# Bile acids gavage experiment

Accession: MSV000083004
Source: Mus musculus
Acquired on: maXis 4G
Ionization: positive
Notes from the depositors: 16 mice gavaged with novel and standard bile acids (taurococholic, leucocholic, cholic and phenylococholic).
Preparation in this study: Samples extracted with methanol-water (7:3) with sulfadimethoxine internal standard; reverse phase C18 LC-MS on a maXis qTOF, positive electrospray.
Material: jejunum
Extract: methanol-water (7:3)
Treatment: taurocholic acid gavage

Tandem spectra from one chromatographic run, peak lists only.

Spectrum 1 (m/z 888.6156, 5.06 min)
426.298 (100), 444.309 (71), 480.330 (49), 462.319 (37), 427.302 (29), 481.332 (20), 445.313 (19), 463.321 (15), 337.252 (15), 353.247 (8), 389.267 (7), 428.302 (7), 431.317 (6), 466.315 (6), 338.253 (4), 446.318 (4), 482.337 (4), 464.282 (4)

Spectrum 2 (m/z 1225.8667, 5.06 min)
373.272 (100), 389.267 (78), 815.562 (51), 814.555 (42), 813.549 (39), 353.246 (36), 390.270 (32), 374.275 (29), 816.568 (25), 355.261 (24), 391.279 (20), 371.256 (17), 354.250 (16), 817.572 (11), 407.276 (10), 392.286 (8), 412.303 (8), 356.261 (7)

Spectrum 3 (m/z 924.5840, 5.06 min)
462.266 (100), 464.280 (90), 480.275 (90), 482.290 (71), 498.288 (68), 922.011 (50), 481.273 (40), 463.263 (38), 516.298 (34), 500.301 (31), 517.326 (29), 465.283 (27), 483.293 (22), 499.289 (20), 522.284 (15), 923.013 (12), 337.249 (10), 518.329 (9)

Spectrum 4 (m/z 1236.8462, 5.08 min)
424.304 (100), 813.550 (30), 830.577 (29), 425.308 (26), 814.553 (15), 831.580 (15), 389.267 (12), 407.278 (9), 815.559 (5), 353.247 (5), 426.310 (4), 832.584 (4), 390.269 (4), 408.280 (3)

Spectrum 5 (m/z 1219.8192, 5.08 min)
813.551 (100), 389.267 (72), 814.553 (48), 407.277 (46), 353.246 (30), 390.270 (19), 815.560 (18), 373.271 (16), 371.256 (13), 795.539 (10), 354.249 (9), 408.281 (9), 391.278 (5), 816.566 (4), 796.542 (4), 335.236 (4), 374.276 (4), 355.259 (3)

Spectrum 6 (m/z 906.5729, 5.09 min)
464.281 (100), 482.291 (31), 465.284 (28), 480.330 (14), 500.303 (11), 483.295 (9), 466.283 (7), 480.278 (7), 481.333 (6), 462.320 (5), 444.310 (4), 498.287 (4), 426.299 (4), 462.266 (4)

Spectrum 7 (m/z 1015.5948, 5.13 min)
464.282 (100), 500.302 (88), 462.266 (57), 480.275 (54), 498.288 (53), 482.292 (48), 516.295 (32), 465.284 (23), 483.296 (22), 499.287 (19), 463.270 (19), 501.313 (18), 481.283 (17), 517.298 (14), 466.285 (10), 1015.580 (8), 999.603 (7), 502.297 (7)

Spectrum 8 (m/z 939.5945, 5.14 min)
516.298 (100), 480.275 (58), 498.290 (49), 533.323 (38), 417.333 (37), 462.269 (37), 464.283 (35), 475.174 (25), 497.289 (25), 399.331 (19), 463.264 (18), 499.289 (18), 476.174 (16), 481.272 (15), 373.265 (14), 391.281 (14), 418.340 (14), 482.286 (13)

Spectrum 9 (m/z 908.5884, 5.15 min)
464.280 (100), 465.284 (29), 500.302 (27), 482.291 (27), 483.294 (8), 501.305 (8), 466.283 (8)

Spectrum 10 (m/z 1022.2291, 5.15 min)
391.283 (100), 817.583 (50), 373.272 (49), 392.285 (29), 818.586 (26), 374.276 (13), 355.262 (8), 819.579 (8), 393.289 (4)

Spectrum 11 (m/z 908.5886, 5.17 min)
464.280 (100), 500.302 (33), 482.291 (31), 465.284 (30), 483.294 (9), 501.304 (9), 466.282 (8)

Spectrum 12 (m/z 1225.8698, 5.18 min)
817.584 (100), 373.274 (58), 391.281 (47), 818.597 (38), 572.359 (38), 815.559 (34), 500.302 (24), 353.240 (20), 573.366 (20), 816.576 (19), 392.284 (16), 498.279 (13), 374.284 (13), 819.620 (12), 393.278 (12), 501.292 (11), 355.253 (11), 522.282 (11)

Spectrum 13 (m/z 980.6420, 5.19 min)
518.324 (100), 536.334 (88), 572.355 (78), 554.346 (65), 519.329 (35), 537.338 (34), 573.362 (27), 555.349 (23), 464.282 (14), 337.252 (13), 182.081 (8), 500.304 (7), 574.357 (7), 520.329 (7), 538.340 (6), 482.289 (6), 338.254 (6), 465.282 (5)

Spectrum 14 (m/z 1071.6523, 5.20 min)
572.356 (100), 554.345 (48), 518.323 (43), 536.334 (43), 573.361 (36), 555.350 (20), 519.328 (17), 537.340 (16), 464.281 (7), 574.364 (6), 500.306 (6), 465.285 (5), 182.082 (5), 337.252 (5), 538.336 (5), 482.291 (3), 556.346 (3), 1071.653 (3)

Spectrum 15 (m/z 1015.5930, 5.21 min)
464.279 (100), 500.302 (80), 462.263 (57), 498.285 (55), 482.291 (52), 480.274 (46), 516.296 (32), 465.285 (28), 481.281 (22), 499.290 (19), 501.308 (18), 483.296 (14), 463.270 (14), 517.311 (10), 466.277 (9), 1015.586 (8), 522.286 (5), 536.335 (5)

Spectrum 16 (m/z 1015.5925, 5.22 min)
464.281 (100), 500.302 (82), 480.274 (59), 482.292 (58), 498.287 (57), 462.267 (52), 516.297 (29), 465.284 (23), 483.294 (21), 481.278 (19), 501.306 (18), 463.266 (17), 499.289 (14), 1015.591 (14), 484.294 (9), 466.281 (8), 522.284 (8), 502.307 (8)

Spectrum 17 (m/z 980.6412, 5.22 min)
518.325 (100), 536.331 (97), 572.355 (89), 554.348 (72), 464.283 (52), 519.332 (46), 500.302 (32), 537.332 (30), 573.368 (27), 337.250 (24), 480.276 (23), 482.299 (22), 555.353 (20), 498.282 (17), 516.297 (16), 182.082 (16), 522.284 (15), 501.303 (14)

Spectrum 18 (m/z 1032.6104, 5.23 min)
464.283 (100), 500.303 (82), 498.286 (53), 480.284 (48), 516.297 (48), 482.292 (40), 462.271 (36), 499.287 (31), 501.308 (26), 465.279 (18), 522.280 (16), 502.302 (14), 481.277 (14), 1016.594 (14), 518.325 (9), 517.299 (9), 504.289 (8), 463.270 (8)

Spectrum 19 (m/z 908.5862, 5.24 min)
464.281 (100), 500.301 (35), 465.284 (28), 482.291 (26), 483.293 (10), 501.306 (9), 466.283 (8), 502.304 (4)

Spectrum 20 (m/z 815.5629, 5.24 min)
371.255 (100), 353.246 (90), 355.260 (34), 373.271 (33), 354.250 (30), 372.259 (24), 389.267 (19), 391.282 (16), 356.267 (9), 335.235 (9), 245.153 (6), 390.271 (6), 464.288 (6), 145.103 (5), 374.274 (5), 407.283 (4), 271.165 (4), 343.256 (3)

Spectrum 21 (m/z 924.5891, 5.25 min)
922.010 (100), 462.265 (37), 464.278 (34), 500.303 (33), 480.276 (30), 923.011 (19), 498.287 (19), 463.269 (15), 482.293 (15), 516.298 (13), 481.280 (12), 499.289 (10), 501.309 (10), 522.281 (9), 465.286 (8), 337.250 (8), 483.295 (5), 502.309 (5)

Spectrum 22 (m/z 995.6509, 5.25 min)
464.280 (100), 500.303 (60), 572.356 (53), 482.293 (52), 465.286 (20), 573.360 (16), 554.347 (13), 501.303 (12), 480.273 (7), 483.294 (6), 522.285 (6), 462.269 (6), 498.281 (5), 536.329 (5), 555.348 (5), 518.321 (5), 466.296 (3), 574.368 (3)

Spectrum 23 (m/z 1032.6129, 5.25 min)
500.302 (100), 464.278 (98), 498.286 (77), 462.267 (73), 480.275 (72), 516.300 (63), 482.289 (61), 501.304 (39), 538.273 (32), 465.287 (26), 499.289 (25), 463.269 (23), 533.322 (22), 522.285 (18), 517.311 (18), 337.251 (17), 483.300 (15), 518.310 (15)

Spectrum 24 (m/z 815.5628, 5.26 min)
353.246 (100), 371.256 (99), 389.266 (62), 407.277 (33), 372.260 (28), 354.250 (21), 373.270 (21), 355.262 (20), 335.235 (12), 390.268 (10), 408.277 (9), 391.276 (9), 343.263 (6), 271.171 (5), 344.261 (5), 374.276 (4)

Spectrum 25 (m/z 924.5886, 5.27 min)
922.007 (100), 462.264 (55), 464.278 (42), 500.302 (40), 480.277 (34), 482.286 (29), 498.284 (26), 923.014 (21), 522.282 (19), 463.270 (17), 465.282 (16), 501.303 (13), 516.297 (13), 481.275 (13), 499.290 (12), 483.291 (10), 337.251 (7), 517.298 (7)

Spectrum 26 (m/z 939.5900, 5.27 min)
516.295 (100), 480.276 (88), 498.288 (81), 462.268 (50), 533.322 (37), 399.328 (31), 497.295 (28), 517.301 (27), 479.280 (22), 499.291 (20), 417.333 (19), 463.270 (18), 538.274 (17), 534.329 (17), 464.279 (16), 389.270 (15), 353.242 (14), 481.280 (14)

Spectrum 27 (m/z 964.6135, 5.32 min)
464.280 (100), 500.301 (59), 482.293 (57), 465.289 (28), 538.275 (17), 501.298 (15), 462.267 (13), 502.299 (9), 539.277 (9), 483.283 (8), 480.267 (8), 466.278 (8), 279.130 (8), 498.288 (7), 244.090 (6), 555.247 (6), 133.066 (6), 481.274 (6)

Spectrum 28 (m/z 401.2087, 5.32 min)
222.186 (100), 280.172 (34), 262.182 (30), 223.189 (22), 308.168 (20), 145.105 (15), 116.019 (11), 148.077 (11), 139.024 (10), 240.194 (10), 281.172 (9), 263.189 (9), 115.938 (7), 246.185 (7), 134.065 (7), 165.131 (7), 264.203 (7), 365.187 (6)

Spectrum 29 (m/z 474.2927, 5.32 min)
218.155 (100), 86.101 (40), 116.076 (32), 228.048 (20), 246.142 (19), 229.150 (15), 135.124 (13), 110.078 (11), 219.156 (10), 147.083 (10), 199.146 (9), 431.245 (8), 299.137 (8), 119.089 (8), 133.101 (7), 276.240 (7), 85.035 (6), 191.141 (6)

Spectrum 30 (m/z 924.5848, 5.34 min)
462.265 (100), 922.007 (98), 480.274 (79), 464.278 (69), 500.302 (63), 498.285 (61), 516.297 (38), 482.289 (36), 463.267 (34), 481.281 (24), 923.008 (23), 499.288 (22), 501.303 (18), 373.269 (14), 465.285 (14), 517.320 (13), 337.253 (9), 483.294 (9)
